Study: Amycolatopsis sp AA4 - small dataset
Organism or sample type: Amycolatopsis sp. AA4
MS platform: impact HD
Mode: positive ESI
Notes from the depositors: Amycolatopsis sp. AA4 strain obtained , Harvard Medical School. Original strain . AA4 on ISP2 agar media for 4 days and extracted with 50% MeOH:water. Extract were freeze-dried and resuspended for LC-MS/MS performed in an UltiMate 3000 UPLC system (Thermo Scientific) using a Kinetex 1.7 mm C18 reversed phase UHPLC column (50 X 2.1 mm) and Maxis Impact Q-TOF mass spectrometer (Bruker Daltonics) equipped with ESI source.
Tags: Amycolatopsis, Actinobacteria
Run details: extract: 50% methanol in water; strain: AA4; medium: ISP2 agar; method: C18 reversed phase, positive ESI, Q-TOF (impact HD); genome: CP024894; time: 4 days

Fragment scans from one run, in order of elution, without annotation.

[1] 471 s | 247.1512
83.0303 = 5 | 107.0316 = 8 | 124.0618 = 100 | 148.0673 = 11 | 165.0911 = 11

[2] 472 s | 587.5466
80.9183 = 3 | 162.0305 = 3 | 175.0091 = 3 | 184.9588 = 4 | 263.0413 = 3
329.1457 = 3 | 365.0951 = 7 | 527.1569 = 6 | 528.1581 = 3 | 584.2614 = 3
585.3176 = 3 | 585.4473 = 4 | 587.5457 = 100

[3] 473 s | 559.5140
184.9606 = 5 | 365.0925 = 6 | 557.4318 = 21 | 557.4800 = 9 | 559.5165 = 100

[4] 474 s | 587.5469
132.9609 = 3 | 176.0112 = 3 | 176.0434 = 3 | 181.0606 = 3 | 184.9587 = 4
190.8812 = 4 | 365.1003 = 9 | 527.1590 = 3 | 528.1496 = 4 | 585.3998 = 4
587.5477 = 100

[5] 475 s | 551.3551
137.0348 = 7 | 176.0463 = 5 | 184.8695 = 5 | 184.9587 = 8 | 192.9923 = 5
251.0755 = 7 | 296.2663 = 5 | 313.1678 = 10 | 365.1018 = 10 | 548.4106 = 6
549.3184 = 10 | 551.3519 = 100

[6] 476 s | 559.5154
107.9403 = 5 | 158.9422 = 4 | 162.9736 = 4 | 176.0480 = 4 | 180.0242 = 5
184.8710 = 5 | 184.9609 = 6 | 346.9597 = 7 | 365.0977 = 4 | 557.4350 = 18
559.5149 = 100

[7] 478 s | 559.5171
123.0191 = 5 | 184.9611 = 9 | 192.9883 = 5 | 261.0931 = 6 | 557.3607 = 4
557.4365 = 18 | 559.5162 = 100

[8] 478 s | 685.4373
162.0335 = 7 | 176.0457 = 5 | 184.9584 = 10 | 190.0264 = 7 | 527.1661 = 7
683.4341 = 100 | 685.4379 = 90

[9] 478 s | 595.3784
64.9418 = 5 | 133.0650 = 9 | 164.9940 = 7 | 176.0445 = 10 | 184.8728 = 6
184.9581 = 10 | 203.0342 = 7 | 310.2992 = 12 | 321.1202 = 6 | 327.3249 = 8
365.0992 = 18 | 405.1841 = 5 | 527.1558 = 9 | 593.2551 = 5 | 593.4105 = 5
595.3802 = 100

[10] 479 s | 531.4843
123.0171 = 6 | 132.0801 = 7 | 162.0283 = 5 | 162.9778 = 6 | 172.0120 = 5
184.8692 = 8 | 184.9586 = 9 | 193.0289 = 7 | 209.0629 = 6 | 210.0646 = 5
363.1572 = 5 | 365.0992 = 47 | 366.0911 = 8 | 529.3958 = 15 | 531.4855 = 100

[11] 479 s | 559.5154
176.0467 = 10 | 179.0095 = 5 | 193.0251 = 5 | 267.0297 = 4 | 293.1218 = 4
557.4402 = 13 | 559.5175 = 100

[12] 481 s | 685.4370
162.0308 = 6 | 176.0455 = 8 | 181.0665 = 5 | 184.9591 = 5 | 198.9810 = 4
284.8026 = 4 | 365.0931 = 7 | 519.2720 = 5 | 586.5239 = 4 | 683.3572 = 6
683.4368 = 100 | 685.4379 = 81

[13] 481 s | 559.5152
137.0334 = 5 | 156.9622 = 4 | 164.9945 = 4 | 176.0445 = 5 | 184.9578 = 4
216.0472 = 4 | 365.0956 = 6 | 557.2899 = 4 | 557.4373 = 16 | 559.5164 = 100

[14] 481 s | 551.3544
132.9657 = 5 | 176.0435 = 8 | 184.9590 = 8 | 188.9914 = 7 | 198.9802 = 8
217.0575 = 5 | 279.1442 = 5 | 298.3369 = 5 | 549.3538 = 6 | 551.3549 = 100

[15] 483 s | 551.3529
162.0293 = 6 | 176.0491 = 10 | 179.0475 = 6 | 198.9874 = 5 | 242.9339 = 5
253.0963 = 5 | 277.0947 = 5 | 313.1741 = 9 | 365.0924 = 5 | 549.3342 = 6
551.3560 = 100

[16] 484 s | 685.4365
125.0315 = 5 | 132.9617 = 7 | 176.0099 = 5 | 184.9598 = 6 | 193.0219 = 5
209.0609 = 5 | 345.2188 = 5 | 365.0992 = 8 | 393.1008 = 6 | 519.2600 = 6
683.3300 = 5 | 683.4388 = 100 | 683.6280 = 6 | 685.4373 = 84

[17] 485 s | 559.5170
176.0502 = 7 | 184.9593 = 17 | 221.0995 = 5 | 253.9503 = 4 | 341.1947 = 4
542.4688 = 4 | 557.3683 = 5 | 557.4399 = 26 | 557.4871 = 9 | 559.5173 = 100

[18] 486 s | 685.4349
176.0469 = 8 | 179.0087 = 7 | 184.9585 = 10 | 195.0788 = 5 | 683.4350 = 98
683.6382 = 14 | 685.4391 = 100

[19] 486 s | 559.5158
123.0172 = 7 | 132.0768 = 4 | 132.9634 = 4 | 176.0461 = 5 | 184.8681 = 6
184.9588 = 9 | 207.0051 = 4 | 246.0578 = 4 | 267.0346 = 4 | 297.1186 = 5
319.2145 = 4 | 340.9637 = 5 | 365.1029 = 5 | 366.0478 = 4 | 381.2939 = 5
557.4352 = 21 | 559.5156 = 100

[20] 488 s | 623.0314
125.9697 = 6 | 167.9844 = 5 | 176.0451 = 5 | 204.9540 = 5 | 289.9266 = 8
311.9515 = 5 | 332.9269 = 5 | 351.9507 = 18 | 365.1045 = 5 | 371.9672 = 5
391.9609 = 5 | 393.9637 = 15 | 394.9747 = 6 | 413.9702 = 15 | 415.9667 = 10
455.9859 = 15 | 457.9707 = 5 | 475.9936 = 16 | 477.9859 = 37 | 495.9948 = 6
540.0040 = 77 | 541.0057 = 14 | 558.0160 = 31 | 619.4402 = 5 | 620.4236 = 6
621.3196 = 5 | 621.4163 = 9 | 623.0314 = 100

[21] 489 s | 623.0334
176.0454 = 5 | 192.9966 = 6 | 215.0110 = 4 | 227.1091 = 5 | 245.9227 = 5
267.9363 = 4 | 269.9202 = 6 | 274.9196 = 7 | 289.9279 = 5 | 331.9463 = 7
349.9562 = 5 | 365.0944 = 6 | 392.0292 = 4 | 393.9623 = 20 | 394.9673 = 4
395.9582 = 5 | 413.9647 = 7 | 415.9691 = 18 | 455.9854 = 14 | 475.9915 = 14
477.9839 = 39 | 540.0034 = 90 | 541.0124 = 16 | 558.0123 = 22 | 619.4312 = 6
620.4370 = 8 | 621.4099 = 5 | 623.0312 = 100

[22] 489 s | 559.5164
123.0157 = 3 | 162.0270 = 3 | 175.0316 = 3 | 176.0470 = 9 | 178.0521 = 4
179.0054 = 3 | 184.9599 = 8 | 197.0637 = 4 | 209.0631 = 3 | 221.0923 = 4
267.0449 = 3 | 365.0956 = 5 | 557.3099 = 3 | 557.4395 = 6 | 559.5150 = 100

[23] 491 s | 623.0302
132.9652 = 5 | 162.0302 = 6 | 184.9615 = 6 | 269.9260 = 5 | 309.9388 = 5
331.9456 = 10 | 333.9415 = 6 | 365.0979 = 5 | 373.9512 = 7 | 393.9648 = 16
395.9661 = 5 | 413.9703 = 15 | 414.9696 = 5 | 415.9631 = 6 | 455.9888 = 8
457.9831 = 13 | 475.9898 = 24 | 477.9858 = 32 | 494.0013 = 5 | 495.9910 = 5
540.0030 = 72 | 540.9968 = 6 | 558.0139 = 24 | 619.4345 = 11 | 620.4390 = 6
621.3481 = 6 | 621.4054 = 9 | 623.0317 = 100

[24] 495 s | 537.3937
104.9653 = 6 | 176.0475 = 7 | 184.8707 = 9 | 184.9601 = 15 | 203.0354 = 15
209.0608 = 9 | 256.2510 = 12 | 281.2827 = 11 | 282.2662 = 35 | 283.2702 = 9
284.2832 = 8 | 299.2959 = 7 | 300.3000 = 7 | 346.8698 = 6 | 365.0911 = 9
366.0964 = 6 | 481.3138 = 8 | 499.2843 = 6 | 534.3341 = 6 | 535.3040 = 6
537.3934 = 100

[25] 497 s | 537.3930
96.9077 = 4 | 162.0309 = 4 | 176.0454 = 6 | 181.0621 = 6 | 184.9599 = 10
185.9664 = 4 | 192.0101 = 3 | 203.0417 = 4 | 256.2477 = 3 | 281.2822 = 8
282.2670 = 21 | 283.2603 = 4 | 299.2896 = 5 | 311.2826 = 3 | 363.1635 = 4
499.2778 = 4 | 534.3137 = 3 | 535.2650 = 4 | 535.3274 = 7 | 537.3911 = 100

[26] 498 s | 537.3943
132.9607 = 5 | 176.0467 = 5 | 184.9599 = 6 | 190.0257 = 3 | 200.9978 = 3
203.0351 = 4 | 204.0436 = 3 | 206.0263 = 3 | 223.0750 = 4 | 239.1181 = 3
256.2506 = 3 | 281.2847 = 4 | 282.2651 = 19 | 283.2701 = 4 | 299.2951 = 3
300.3018 = 3 | 311.2899 = 3 | 349.1508 = 3 | 365.0999 = 7 | 366.1674 = 3
535.3362 = 6 | 537.3939 = 100

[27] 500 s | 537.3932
90.9476 = 2 | 123.0281 = 2 | 134.9771 = 1 | 162.0310 = 2 | 164.9892 = 1
176.0484 = 1 | 184.9595 = 5 | 193.0625 = 2 | 203.0323 = 3 | 237.0996 = 2
282.2668 = 14 | 283.2589 = 3 | 299.2957 = 3 | 367.0973 = 2 | 368.1045 = 2
369.1941 = 2 | 467.1798 = 1 | 535.2625 = 2 | 535.3351 = 4 | 537.3906 = 100

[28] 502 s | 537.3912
132.9642 = 5 | 162.0289 = 3 | 175.0139 = 4 | 176.0453 = 18 | 179.0443 = 3
184.8685 = 5 | 184.9635 = 7 | 192.9903 = 3 | 221.0205 = 3 | 256.2478 = 4
281.2783 = 4 | 282.2666 = 30 | 309.0923 = 3 | 311.2957 = 4 | 335.1955 = 4
365.0950 = 4 | 369.2034 = 3 | 478.2687 = 3 | 499.2712 = 4 | 534.2344 = 3
535.3423 = 8 | 537.3900 = 100

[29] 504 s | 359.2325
123.0146 = 5 | 173.9891 = 5 | 176.0505 = 5 | 184.9573 = 14 | 359.2307 = 100

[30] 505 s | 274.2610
88.0463 = 12 | 214.9954 = 5 | 230.1318 = 8 | 256.2500 = 26 | 257.2532 = 12
272.2869 = 6 | 274.2615 = 100

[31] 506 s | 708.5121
137.0327 = 5 | 162.0277 = 5 | 176.0456 = 10 | 184.9595 = 9 | 202.8811 = 6
286.9976 = 6 | 365.1023 = 8 | 365.1534 = 6 | 439.1943 = 18 | 440.2072 = 7
495.2616 = 81 | 496.2662 = 32 | 551.3302 = 100 | 552.3372 = 27 | 553.3315 = 8
607.3888 = 97 | 608.3939 = 39 | 609.3983 = 7 | 663.4514 = 78 | 664.4520 = 28
665.4620 = 14 | 705.5198 = 15 | 706.5073 = 7

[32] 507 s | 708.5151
176.0465 = 5 | 184.9597 = 11 | 351.1668 = 4 | 365.0959 = 6 | 432.0736 = 4
439.1931 = 12 | 495.2630 = 65 | 496.2686 = 28 | 497.2764 = 7 | 551.3264 = 100
552.3330 = 35 | 553.3353 = 15 | 607.3890 = 87 | 608.3958 = 47 | 609.4066 = 11
663.4540 = 66 | 664.4589 = 26 | 665.4623 = 10 | 705.5047 = 11 | 706.5127 = 6

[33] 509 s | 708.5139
162.0284 = 4 | 176.0479 = 4 | 184.9604 = 3 | 233.0657 = 3 | 242.9194 = 4
309.1415 = 3 | 383.1327 = 3 | 439.1996 = 13 | 440.2079 = 3 | 495.2651 = 71
496.2684 = 24 | 497.2701 = 6 | 551.3271 = 87 | 552.3299 = 31 | 553.3371 = 9
607.3923 = 100 | 608.3939 = 40 | 609.3986 = 11 | 663.4537 = 61 | 664.4575 = 36
665.4675 = 12 | 690.0190 = 3 | 705.3655 = 4 | 705.5053 = 6 | 706.5161 = 6

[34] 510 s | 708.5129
176.0467 = 4 | 181.0628 = 2 | 184.9578 = 3 | 203.0340 = 2 | 365.0992 = 4
439.1993 = 13 | 440.1928 = 3 | 495.2622 = 77 | 496.2675 = 28 | 497.2690 = 3
551.3259 = 100 | 552.3306 = 34 | 553.3315 = 8 | 607.3893 = 96 | 608.3932 = 47
609.3990 = 11 | 663.4540 = 67 | 664.4562 = 40 | 665.4568 = 12 | 705.4921 = 5
706.5057 = 3 | 708.5212 = 3

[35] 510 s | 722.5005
439.1975 = 2 | 495.2608 = 13 | 496.2692 = 3 | 551.3257 = 13 | 552.3322 = 5
607.3898 = 13 | 608.3911 = 8 | 663.4551 = 8 | 664.4573 = 4 | 685.4359 = 100
686.4390 = 35

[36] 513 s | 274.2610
102.0627 = 8 | 106.0615 = 8 | 184.9596 = 7 | 254.2377 = 6 | 256.2497 = 21
274.2590 = 100

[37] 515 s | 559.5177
134.9758 = 3 | 162.0308 = 3 | 164.0069 = 2 | 170.9451 = 2 | 176.0443 = 6
184.9626 = 6 | 341.1936 = 2 | 365.0939 = 3 | 557.3787 = 3 | 557.4333 = 9
559.5170 = 100

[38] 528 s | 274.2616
100.0468 = 6 | 191.0717 = 7 | 230.1195 = 6 | 231.1258 = 5 | 233.1120 = 6
256.2508 = 19 | 272.1421 = 5 | 274.2610 = 100

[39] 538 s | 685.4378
133.9948 = 3 | 146.9795 = 4 | 176.0436 = 8 | 184.9606 = 6 | 205.0218 = 3
209.0603 = 4 | 379.0537 = 4 | 539.2787 = 3 | 683.4357 = 63 | 683.6302 = 4
685.4380 = 100

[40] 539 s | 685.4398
133.9955 = 3 | 162.0312 = 9 | 176.0470 = 12 | 184.9601 = 5 | 190.0303 = 4
267.0518 = 3 | 310.0954 = 3 | 464.0074 = 4 | 683.4339 = 69 | 685.4380 = 100

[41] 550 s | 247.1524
107.0315 = 7 | 124.0624 = 100 | 125.0668 = 6 | 148.0630 = 17 | 163.0748 = 6
165.0918 = 10 | 189.0966 = 4

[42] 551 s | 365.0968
90.9458 = 8 | 158.9440 = 8 | 164.9961 = 6 | 184.8695 = 7 | 203.0340 = 16
307.1404 = 5 | 347.0833 = 15 | 362.2285 = 6 | 365.0956 = 100

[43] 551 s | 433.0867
80.9161 = 2 | 90.9476 = 7 | 146.9790 = 4 | 158.9403 = 8 | 162.0290 = 4
184.8708 = 2 | 184.9600 = 4 | 188.9953 = 3 | 203.0352 = 6 | 207.0056 = 4
226.9352 = 4 | 267.0326 = 49 | 268.0343 = 5 | 365.0977 = 100 | 366.1003 = 18
367.0995 = 5 | 377.2187 = 2

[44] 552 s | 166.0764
80.0210 = 7 | 83.0307 = 17 | 95.0193 = 7 | 103.0266 = 22 | 106.0360 = 6
107.0323 = 9 | 120.0544 = 38 | 123.0651 = 14 | 124.0616 = 100 | 125.0439 = 12
125.0604 = 12 | 147.0442 = 6 | 148.0656 = 6 | 149.0495 = 6 | 164.0679 = 5
164.1016 = 5

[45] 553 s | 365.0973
90.9470 = 35 | 158.9404 = 9 | 184.8702 = 11 | 203.0333 = 12 | 365.0962 = 100

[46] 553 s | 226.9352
90.9479 = 18 | 97.0744 = 7 | 128.1186 = 7 | 165.0815 = 5 | 184.1864 = 100
185.1892 = 11 | 201.0722 = 5 | 225.0950 = 5

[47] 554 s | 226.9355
69.0387 = 5 | 83.0541 = 9 | 90.9478 = 22 | 95.0540 = 5 | 97.0738 = 6
114.1020 = 12 | 114.9181 = 4 | 128.1204 = 7 | 138.9413 = 7 | 148.0690 = 9
155.9514 = 5 | 156.9514 = 6 | 157.9550 = 5 | 184.1866 = 100 | 185.1909 = 14
212.2228 = 4

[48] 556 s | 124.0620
66.0006 = 5 | 77.0093 = 6 | 78.0029 = 5 | 80.0196 = 6 | 83.0307 = 29
103.0274 = 6 | 106.0402 = 4 | 107.0330 = 27 | 121.0631 = 6 | 124.0623 = 100

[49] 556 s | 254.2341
69.0385 = 5 | 72.0483 = 4 | 81.0389 = 3 | 83.0547 = 7 | 95.0588 = 3
97.0737 = 6 | 100.0831 = 6 | 109.0747 = 9 | 142.1359 = 4 | 167.9727 = 3
172.0643 = 4 | 193.1768 = 6 | 210.2032 = 9 | 212.2197 = 100 | 213.2240 = 10
252.1440 = 3 | 254.2335 = 18

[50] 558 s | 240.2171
69.0373 = 11 | 95.0550 = 5 | 97.0725 = 9 | 100.0856 = 11 | 111.0899 = 9
159.0358 = 6 | 196.1890 = 8 | 198.2034 = 100 | 199.2081 = 6 | 240.2184 = 13

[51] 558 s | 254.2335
72.0499 = 4 | 95.0565 = 11 | 107.0348 = 11 | 109.0734 = 5 | 123.0931 = 4
128.1171 = 4 | 142.1360 = 4 | 151.1259 = 6 | 156.1512 = 4 | 172.0649 = 4
184.9624 = 4 | 210.2038 = 9 | 212.2201 = 100 | 213.2220 = 13 | 252.2112 = 6
254.2335 = 15
